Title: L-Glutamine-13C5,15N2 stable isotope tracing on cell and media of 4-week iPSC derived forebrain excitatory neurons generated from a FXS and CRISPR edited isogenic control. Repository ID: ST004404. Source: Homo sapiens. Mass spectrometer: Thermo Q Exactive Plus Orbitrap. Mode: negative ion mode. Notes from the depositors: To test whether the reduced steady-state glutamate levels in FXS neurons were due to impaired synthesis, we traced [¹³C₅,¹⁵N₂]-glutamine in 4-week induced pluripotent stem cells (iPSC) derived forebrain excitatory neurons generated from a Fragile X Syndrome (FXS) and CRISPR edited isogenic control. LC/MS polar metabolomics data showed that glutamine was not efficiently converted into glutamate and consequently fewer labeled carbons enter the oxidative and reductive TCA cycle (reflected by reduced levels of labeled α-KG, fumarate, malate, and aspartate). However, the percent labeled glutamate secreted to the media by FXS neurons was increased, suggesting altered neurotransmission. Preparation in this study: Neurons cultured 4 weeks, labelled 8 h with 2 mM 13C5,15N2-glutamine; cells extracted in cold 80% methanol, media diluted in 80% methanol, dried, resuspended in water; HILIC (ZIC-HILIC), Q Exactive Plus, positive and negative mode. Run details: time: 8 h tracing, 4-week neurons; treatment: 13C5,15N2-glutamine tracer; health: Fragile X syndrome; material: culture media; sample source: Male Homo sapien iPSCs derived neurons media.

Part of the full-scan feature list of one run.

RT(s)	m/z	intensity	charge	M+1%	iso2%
572	138.952	1.7e5	-	-	-
572	225.061	1.3e5	-	-	-
574	72.992	1.7e5	-	-	-
574	90.026	1.6e5	-	-	-
574	317.058	3.4e5	1	7	3
575	241.084	2.5e5	-	-	-
575	229.084	2.4e5	-	-	-
575	78.955	1.9e5	-	-	-
575	84.019	1.6e5	-	-	-
575	76.987	1.5e5	-	-	-
575	160.070	1.4e5	-	-	-
577	412.883	3.5e5	-	-	-
577	221.060	2.6e5	1	5	-
577	225.985	1.8e5	-	-	-
577	168.990	1.6e5	-	-	-
577	88.003	1.2e5	-	-	-
578	165.018	1.7e5	-	-	-
578	185.154	1.2e5	-	-	-
578	135.038	1.2e5	-	-	-
578	387.118	1.7e5	1	10	-
580	445.054	3.9e5	-	-	-
580	265.148	1.4e5	-	-	-
580	446.050	1.3e5	-	-	-
581	96.965	3.2e5	-	-	-
581	347.023	3.1e5	-	-	-
581	289.033	6.0e5	1	7	1
581	387.010	1.2e5	-	-	-
585	319.044	1.8e5	1	5	-
585	186.067	1.3e5	-	-	-
585	129.018	1.2e5	-	-	-
587	152.985	5.7e5	-	-	-
587	560.141	2.2e5	1	23	-
587	196.012	1.8e5	-	-	-
587	158.054	1.2e5	-	-	-
588	207.014	8.9e5	-	-	-
588	325.185	2.5e5	-	-	-
588	625.937	1.2e5	1	46	-
590	80.964	5.1e5	-	-	-
590	545.969	1.7e5	1	28	-
590	263.976	1.5e5	-	-	-
590	529.956	1.5e5	1	15	-
590	90.970	1.4e5	-	-	-
590	527.958	8.5e5	-	-	-
591	402.995	9.0e5	-	-	-
591	569.055	5.1e5	1	44	7
591	426.023	4.9e5	1	13	-
591	163.050	1.2e5	-	-	-
593	263.476	5.0e5	-	-	-
593	403.991	3.7e5	-	-	-
593	507.994	2.8e5	1	8	-
593	528.959	2.3e5	-	-	-
594	96.971	1.3e5	-	-	-
594	172.070	1.3e5	-	-	-
594	339.200	1.2e5	-	-	-
595	170.996	2.2e5	-	-	-
595	625.947	1.2e5	-	-	-
597	317.099	2.3e5	1	21	-
600	117.019	9.2e5	-	-	-
600	212.057	3.6e5	-	-	-
600	271.095	2.3e5	-	-	-
600	119.035	2.0e5	-	-	-
600	165.066	2.0e5	-	-	-
600	145.040	1.8e5	-	-	-
600	121.003	1.8e5	-	-	-
600	253.121	1.6e5	-	-	-
600	131.060	1.6e5	-	-	-
600	207.052	1.5e5	-	-	-
600	188.065	1.5e5	-	-	-
600	224.058	1.5e5	-	-	-
600	233.104	1.4e5	-	-	-
600	162.041	1.4e5	-	-	-
600	156.031	1.4e5	-	-	-
600	279.100	1.3e5	-	-	-
600	233.068	1.3e5	-	-	-
600	223.083	1.3e5	-	-	-
600	72.992	1.3e5	-	-	-
600	245.116	1.2e5	-	-	-
600	217.109	1.2e5	-	-	-
600	173.065	1.2e5	-	-	-
601	80.964	4.6e5	-	-	-
601	241.012	1.2e5	-	-	-
604	121.028	5.0e5	-	-	-
604	357.000	2.5e5	-	-	-
605	615.260	2.2e5	-	-	-
605	569.239	1.2e5	-	-	-
607	135.055	1.0e6	-	-	-
607	191.057	8.5e5	-	-	-
607	158.035	5.8e5	-	-	-
607	162.030	4.8e5	-	-	-
607	197.083	3.0e5	-	-	-
607	106.036	2.6e5	-	-	-
607	137.071	2.3e5	-	-	-
607	149.071	2.0e5	-	-	-
607	247.084	1.2e5	-	-	-
607	563.114	3.1e5	1	21	8
607	259.095	2.2e5	-	-	-
608	174.066	9.3e5	-	-	-
608	166.061	9.0e5	-	-	-
608	183.067	8.9e5	-	-	-
608	228.089	8.9e5	-	-	-
608	185.083	8.3e5	-	-	-
608	200.094	8.1e5	-	-	-
608	213.089	8.0e5	-	-	-
608	96.055	7.9e5	-	-	-
608	156.056	7.7e5	-	-	-
608	159.030	7.5e5	-	-	-
608	225.089	7.5e5	-	-	-
608	151.050	7.2e5	-	-	-
608	89.013	7.0e5	-	-	-
608	119.060	6.9e5	-	-	-
608	161.082	6.8e5	-	-	-
608	200.057	6.8e5	-	-	-
608	203.093	6.7e5	-	-	-
608	174.078	6.4e5	-	-	-
608	155.035	6.3e5	-	-	-
608	199.062	6.2e5	-	-	-
608	143.035	6.0e5	-	-	-
608	162.078	6.0e5	-	-	-
608	199.073	5.9e5	-	-	-
608	158.071	5.9e5	-	-	-
608	151.062	5.7e5	-	-	-
608	226.073	5.6e5	1	4	-
608	176.082	5.5e5	-	-	-
608	211.073	5.4e5	-	-	-
608	172.051	5.4e5	-	-	-
608	255.100	5.4e5	1	6	-
608	241.084	5.1e5	-	-	-
608	230.105	5.0e5	-	-	-
608	203.057	4.8e5	-	-	-
608	149.035	4.7e5	-	-	-
608	237.089	4.7e5	-	-	-
608	213.078	4.7e5	-	-	-
608	182.046	4.7e5	-	-	-
608	243.100	4.7e5	-	-	-
608	115.029	4.6e5	-	-	-
608	232.084	4.6e5	-	-	-
608	148.062	4.3e5	-	-	-
608	242.105	4.2e5	-	-	-
608	253.084	4.1e5	-	-	-
608	240.089	4.1e5	1	4	-
608	229.084	4.0e5	-	-	-
608	147.055	3.9e5	-	-	-
608	223.073	3.8e5	-	-	-
608	123.030	3.6e5	-	-	-
608	189.041	3.6e5	-	-	-
608	219.088	3.5e5	-	-	-
608	267.100	3.4e5	-	-	-
608	215.093	3.3e5	-	-	-
608	239.105	3.1e5	-	-	-
608	230.068	3.1e5	-	-	-
608	119.035	3.0e5	-	-	-
608	181.051	3.0e5	-	-	-
608	224.094	3.0e5	-	-	-
608	244.084	2.9e5	-	-	-
608	135.038	2.8e5	-	-	-
608	188.046	2.8e5	-	-	-
608	123.066	2.8e5	-	-	-
608	206.068	2.8e5	-	-	-
608	227.105	2.8e5	-	-	-
608	258.100	2.7e5	-	-	-
608	96.044	2.7e5	-	-	-
608	257.116	2.7e5	-	-	-
608	217.084	2.6e5	-	-	-
608	252.100	2.5e5	-	-	-
608	269.116	2.5e5	-	-	-
608	254.105	2.5e5	-	-	-
608	231.100	2.4e5	-	-	-
608	222.078	2.4e5	-	-	-
608	282.111	2.4e5	-	-	-
608	234.100	2.4e5	-	-	-
608	188.082	2.4e5	-	-	-
608	197.058	2.3e5	-	-	-
608	214.109	2.3e5	-	-	-
608	152.082	2.3e5	-	-	-
608	231.088	2.3e5	-	-	-
608	195.067	2.2e5	-	-	-
608	129.045	2.2e5	-	-	-
608	229.073	2.1e5	-	-	-
608	227.068	2.1e5	-	-	-
608	239.069	2.1e5	-	-	-
608	264.101	2.1e5	-	-	-
608	216.052	2.0e5	-	-	-
608	238.073	1.9e5	-	-	-
608	249.089	1.9e5	-	-	-
608	197.046	1.9e5	-	-	-
608	201.041	1.9e5	-	-	-
608	174.030	1.9e5	-	-	-
608	165.030	1.8e5	-	-	-
608	221.104	1.8e5	-	-	-
608	203.068	1.8e5	-	-	-
608	221.068	1.8e5	-	-	-
608	268.096	1.7e5	-	-	-
608	245.079	1.7e5	-	-	-
608	192.041	1.7e5	-	-	-
608	252.089	1.7e5	-	-	-
608	156.030	1.7e5	-	-	-
608	256.084	1.7e5	-	-	-
608	227.094	1.7e5	-	-	-
608	278.116	1.6e5	-	-	-
608	226.084	1.6e5	-	-	-
